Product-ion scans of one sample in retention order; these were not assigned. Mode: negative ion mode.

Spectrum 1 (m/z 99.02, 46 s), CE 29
#Ion m/z;Rel. Int.
98.63;100
54.82;2

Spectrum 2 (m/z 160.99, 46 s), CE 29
#Ion m/z;Rel. Int.
116.81;100
160.88;4

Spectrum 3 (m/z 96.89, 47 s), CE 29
#Ion m/z;Rel. Int.
96.61;100
52.86;2

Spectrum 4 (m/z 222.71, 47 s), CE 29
#Ion m/z;Rel. Int.
178.64;100
159.96;15
222.98;10
204.87;9
121.74;8
208.88;8
199.96;5

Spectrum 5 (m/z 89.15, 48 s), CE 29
#Ion m/z;Rel. Int.
88.77;100
87.81;19

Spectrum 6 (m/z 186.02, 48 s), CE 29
#Ion m/z;Rel. Int.
167.82;100
166.85;25
168.81;21
123.86;11
147.85;10
146.89;9
165.85;7
92.85;4
124.85;4

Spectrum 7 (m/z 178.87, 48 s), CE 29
#Ion m/z;Rel. Int.
134.68;100
160.73;17
142.80;11
88.79;5
118.86;5

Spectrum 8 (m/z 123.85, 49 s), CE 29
#Ion m/z;Rel. Int.
61.67;100
123.79;70
79.58;68

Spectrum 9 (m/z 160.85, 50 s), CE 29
#Ion m/z;Rel. Int.
116.86;100

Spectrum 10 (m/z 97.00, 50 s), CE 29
#Ion m/z;Rel. Int.
96.65;100
52.71;1

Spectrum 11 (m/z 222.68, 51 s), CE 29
#Ion m/z;Rel. Int.
178.73;100
208.83;11
222.96;9
204.81;8
199.87;6
209.78;5

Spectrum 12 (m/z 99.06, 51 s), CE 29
#Ion m/z;Rel. Int.
98.80;100
54.75;3

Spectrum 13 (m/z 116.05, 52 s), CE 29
#Ion m/z;Rel. Int.
115.84;100
115.03;15

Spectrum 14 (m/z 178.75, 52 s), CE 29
#Ion m/z;Rel. Int.
134.75;100
160.97;12
142.99;6

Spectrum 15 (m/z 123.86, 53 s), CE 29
#Ion m/z;Rel. Int.
61.78;100
79.84;58
79.17;21
123.85;18

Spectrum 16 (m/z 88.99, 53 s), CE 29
#Ion m/z;Rel. Int.
88.65;100
74.93;1

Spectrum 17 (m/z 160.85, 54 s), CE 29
#Ion m/z;Rel. Int.
116.79;100

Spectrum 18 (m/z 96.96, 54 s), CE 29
#Ion m/z;Rel. Int.
96.73;100
52.76;2

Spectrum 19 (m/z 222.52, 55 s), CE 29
#Ion m/z;Rel. Int.
178.70;100
208.86;26
222.86;22
199.79;12
210.00;10
205.05;7
204.43;5

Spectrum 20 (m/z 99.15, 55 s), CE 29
#Ion m/z;Rel. Int.
54.65;100

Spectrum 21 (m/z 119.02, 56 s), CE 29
#Ion m/z;Rel. Int.
118.81;100
73.72;46
100.82;29
74.65;17
58.84;5

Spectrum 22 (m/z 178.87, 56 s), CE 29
#Ion m/z;Rel. Int.
134.68;100
160.82;11
142.98;6

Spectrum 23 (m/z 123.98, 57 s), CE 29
#Ion m/z;Rel. Int.
61.68;100
79.58;78
123.84;13

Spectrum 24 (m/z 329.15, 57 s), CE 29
#Ion m/z;Rel. Int.
166.92;100

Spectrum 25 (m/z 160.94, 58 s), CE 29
#Ion m/z;Rel. Int.
116.87;100
130.79;5
132.90;4
100.66;4

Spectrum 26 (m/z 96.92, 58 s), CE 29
#Ion m/z;Rel. Int.
96.74;100
52.80;1

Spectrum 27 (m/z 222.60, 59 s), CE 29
#Ion m/z;Rel. Int.
178.66;100
208.98;16
222.93;10
204.85;6

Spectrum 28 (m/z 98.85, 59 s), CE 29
#Ion m/z;Rel. Int.
98.76;100
54.74;3

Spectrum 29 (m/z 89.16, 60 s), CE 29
#Ion m/z;Rel. Int.
88.81;100
87.91;14

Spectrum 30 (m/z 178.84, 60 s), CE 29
#Ion m/z;Rel. Int.
134.61;100
160.87;9
142.80;5

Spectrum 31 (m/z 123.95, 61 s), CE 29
#Ion m/z;Rel. Int.
61.70;100
79.58;76
123.73;9

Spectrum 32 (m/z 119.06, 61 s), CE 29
#Ion m/z;Rel. Int.
118.86;100
73.67;47
100.84;32
74.85;23
58.75;9
90.01;6
91.85;6
86.86;5
88.85;4
101.67;4
90.84;4

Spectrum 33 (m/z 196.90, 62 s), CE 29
#Ion m/z;Rel. Int.
151.84;100
152.84;39
79.66;17
96.73;8
180.85;7

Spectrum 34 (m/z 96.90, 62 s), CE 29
#Ion m/z;Rel. Int.
96.67;100
52.68;2

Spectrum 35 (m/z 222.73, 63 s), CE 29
#Ion m/z;Rel. Int.
178.82;100
178.14;23
222.77;10
208.75;9
204.95;8

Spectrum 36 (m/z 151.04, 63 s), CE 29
#Ion m/z;Rel. Int.
150.88;100
99.76;7
132.97;1
99.06;1

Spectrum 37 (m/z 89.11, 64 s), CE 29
#Ion m/z;Rel. Int.
88.75;100
87.84;17

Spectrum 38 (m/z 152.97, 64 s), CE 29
#Ion m/z;Rel. Int.
152.82;100
51.70;44
50.71;19
100.77;10
99.88;8
108.94;2
107.84;2

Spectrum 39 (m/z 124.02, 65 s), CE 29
#Ion m/z;Rel. Int.
61.62;100
79.82;60
79.10;21
123.82;10

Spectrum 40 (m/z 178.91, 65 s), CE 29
#Ion m/z;Rel. Int.
134.85;100
160.95;14
142.92;8
118.72;5
88.95;5

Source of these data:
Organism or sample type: Nicotiana tabacum
Preparation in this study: Lyophilized leaf (6 mg) extracted in methanol with recovery standards on a MicroLab STAR system; split for LC and GC. LC-MS on Thermo LTQ in positive and negative ion modes.
Run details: material: leaf; strain: White Burley; method: LC-MS negative ion mode, Thermo LTQ
Data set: M-CMV infected Nicotiana tabacum
